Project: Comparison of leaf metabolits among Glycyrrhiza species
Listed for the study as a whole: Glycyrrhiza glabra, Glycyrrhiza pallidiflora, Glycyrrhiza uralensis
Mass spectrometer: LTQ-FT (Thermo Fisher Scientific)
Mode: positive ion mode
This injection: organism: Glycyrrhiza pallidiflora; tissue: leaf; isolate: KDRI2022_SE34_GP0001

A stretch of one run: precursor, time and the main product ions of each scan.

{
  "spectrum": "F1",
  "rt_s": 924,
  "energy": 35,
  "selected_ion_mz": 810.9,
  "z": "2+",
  "x": [1221.6, 1165.6, 1164.6, 788.7, 787.9, 737.5, 736.6, 722.6, 680.1, 666.0],
  "I": [8, 11, 19, 10, 12, 8, 100, 18, 56, 15]
}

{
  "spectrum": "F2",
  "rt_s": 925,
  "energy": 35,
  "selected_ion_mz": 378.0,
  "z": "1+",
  "x": [310.0],
  "I": [100]
}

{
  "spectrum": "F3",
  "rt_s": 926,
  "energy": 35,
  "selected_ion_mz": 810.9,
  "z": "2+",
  "x": [1221.6, 1165.6, 1164.5, 1065.5, 788.1, 736.6, 722.5, 680.5, 679.9, 666.1],
  "I": [7, 9, 16, 8, 20, 100, 10, 24, 33, 15]
}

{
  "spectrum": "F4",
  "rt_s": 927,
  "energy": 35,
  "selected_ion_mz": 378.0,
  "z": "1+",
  "x": [310.0],
  "I": [100]
}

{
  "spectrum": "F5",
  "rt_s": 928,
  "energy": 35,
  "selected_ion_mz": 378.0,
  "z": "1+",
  "x": [309.9],
  "I": [100]
}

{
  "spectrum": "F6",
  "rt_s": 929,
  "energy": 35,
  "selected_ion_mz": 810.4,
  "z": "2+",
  "x": [1165.6, 1164.5, 1065.4, 793.2, 788.1, 737.5, 736.6, 722.7, 680.1, 666.0],
  "I": [9, 16, 7, 9, 18, 8, 100, 15, 50, 12]
}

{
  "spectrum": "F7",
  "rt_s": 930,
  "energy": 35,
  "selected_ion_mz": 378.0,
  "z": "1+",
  "x": [310.0],
  "I": [100]
}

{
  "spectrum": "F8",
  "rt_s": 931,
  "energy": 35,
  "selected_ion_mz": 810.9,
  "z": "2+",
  "x": [1165.6, 1164.5, 793.2, 788.5, 787.9, 736.6, 722.6, 680.5, 679.9, 666.1],
  "I": [9, 17, 9, 10, 10, 100, 15, 24, 34, 15]
}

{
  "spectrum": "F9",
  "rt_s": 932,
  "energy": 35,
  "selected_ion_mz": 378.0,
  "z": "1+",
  "x": [310.0],
  "I": [100]
}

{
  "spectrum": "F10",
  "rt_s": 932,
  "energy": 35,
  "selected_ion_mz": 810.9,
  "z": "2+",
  "x": [1221.6, 1165.6, 1164.6, 788.6, 787.9, 737.4, 736.6, 722.6, 680.0, 666.1],
  "I": [8, 9, 17, 9, 8, 8, 100, 11, 55, 11]
}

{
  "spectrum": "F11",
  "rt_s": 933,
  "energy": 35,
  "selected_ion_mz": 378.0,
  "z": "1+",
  "x": [310.0],
  "I": [100]
}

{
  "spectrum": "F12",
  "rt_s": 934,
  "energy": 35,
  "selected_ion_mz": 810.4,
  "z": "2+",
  "x": [1165.6, 1164.5, 788.5, 787.9, 737.5, 736.6, 722.6, 680.5, 679.8, 666.1],
  "I": [11, 17, 9, 11, 10, 100, 13, 25, 30, 15]
}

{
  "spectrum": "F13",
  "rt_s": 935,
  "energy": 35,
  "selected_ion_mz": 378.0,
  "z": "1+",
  "x": [310.0],
  "I": [100]
}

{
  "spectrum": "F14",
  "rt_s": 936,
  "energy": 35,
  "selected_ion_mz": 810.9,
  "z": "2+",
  "x": [1221.6, 1165.6, 1164.5, 1065.5, 788.3, 736.6, 722.6, 680.5, 679.8, 666.1],
  "I": [8, 8, 17, 9, 21, 100, 16, 26, 31, 14]
}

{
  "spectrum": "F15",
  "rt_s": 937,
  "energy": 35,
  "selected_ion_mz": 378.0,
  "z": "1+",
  "x": [310.0],
  "I": [100]
}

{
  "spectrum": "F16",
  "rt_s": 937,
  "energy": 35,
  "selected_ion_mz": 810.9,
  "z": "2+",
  "x": [1165.5, 1164.5, 793.2, 788.1, 737.5, 736.6, 722.6, 680.5, 679.8, 666.1],
  "I": [11, 18, 8, 18, 8, 100, 16, 27, 32, 14]
}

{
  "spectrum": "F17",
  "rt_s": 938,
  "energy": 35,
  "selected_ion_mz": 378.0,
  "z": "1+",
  "x": [310.0],
  "I": [100]
}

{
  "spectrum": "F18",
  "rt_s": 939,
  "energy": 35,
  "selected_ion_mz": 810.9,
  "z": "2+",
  "x": [1221.6, 1165.6, 1164.5, 1065.5, 793.6, 788.1, 736.6, 722.6, 680.0, 666.1],
  "I": [8, 9, 18, 8, 7, 17, 100, 13, 50, 16]
}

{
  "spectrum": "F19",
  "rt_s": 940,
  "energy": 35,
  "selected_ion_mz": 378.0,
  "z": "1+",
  "x": [310.0],
  "I": [100]
}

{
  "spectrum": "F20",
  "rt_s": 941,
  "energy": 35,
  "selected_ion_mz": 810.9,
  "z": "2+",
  "x": [1165.6, 1164.5, 793.2, 788.5, 787.9, 736.6, 722.6, 680.5, 679.8, 666.1],
  "I": [10, 19, 9, 10, 11, 100, 16, 27, 30, 13]
}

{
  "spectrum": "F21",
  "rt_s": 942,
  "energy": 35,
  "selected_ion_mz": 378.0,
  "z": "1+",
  "x": [310.0],
  "I": [100]
}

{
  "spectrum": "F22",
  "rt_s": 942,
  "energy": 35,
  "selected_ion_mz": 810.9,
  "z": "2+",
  "x": [1221.6, 1165.5, 1164.6, 1065.5, 788.1, 737.0, 736.4, 722.7, 680.1, 666.1],
  "I": [12, 14, 29, 12, 27, 65, 100, 24, 79, 22]
}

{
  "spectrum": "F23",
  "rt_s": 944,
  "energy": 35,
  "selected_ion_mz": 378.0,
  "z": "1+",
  "x": [310.0],
  "I": [100]
}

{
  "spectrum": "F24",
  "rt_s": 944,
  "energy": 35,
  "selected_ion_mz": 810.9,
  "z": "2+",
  "x": [1165.6, 1164.5, 1065.5, 788.5, 787.9, 736.6, 722.4, 680.5, 679.8, 666.0],
  "I": [9, 18, 9, 9, 11, 100, 8, 23, 34, 15]
}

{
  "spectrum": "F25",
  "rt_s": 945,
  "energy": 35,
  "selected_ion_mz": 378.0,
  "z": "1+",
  "x": [310.0],
  "I": [100]
}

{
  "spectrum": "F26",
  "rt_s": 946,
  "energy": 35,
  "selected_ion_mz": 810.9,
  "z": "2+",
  "x": [1221.6, 1165.6, 1164.5, 793.3, 788.1, 737.0, 736.4, 722.7, 680.1, 666.1],
  "I": [12, 14, 26, 13, 29, 66, 100, 23, 83, 23]
}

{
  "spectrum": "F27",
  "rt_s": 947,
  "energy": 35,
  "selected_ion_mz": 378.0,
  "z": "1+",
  "x": [310.0],
  "I": [100]
}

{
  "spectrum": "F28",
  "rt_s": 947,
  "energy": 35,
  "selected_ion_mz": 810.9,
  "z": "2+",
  "x": [1165.5, 1164.5, 788.5, 787.9, 737.0, 736.4, 722.6, 680.5, 679.8, 666.1],
  "I": [15, 25, 14, 17, 67, 100, 24, 33, 47, 23]
}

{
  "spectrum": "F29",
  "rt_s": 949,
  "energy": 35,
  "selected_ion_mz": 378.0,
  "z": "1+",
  "x": [310.0],
  "I": [100]
}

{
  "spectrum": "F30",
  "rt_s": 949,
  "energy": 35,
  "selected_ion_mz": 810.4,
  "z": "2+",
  "x": [1221.6, 1165.6, 1164.5, 1065.5, 793.7, 788.1, 736.6, 722.6, 680.1, 666.1],
  "I": [7, 10, 17, 7, 6, 18, 100, 12, 48, 13]
}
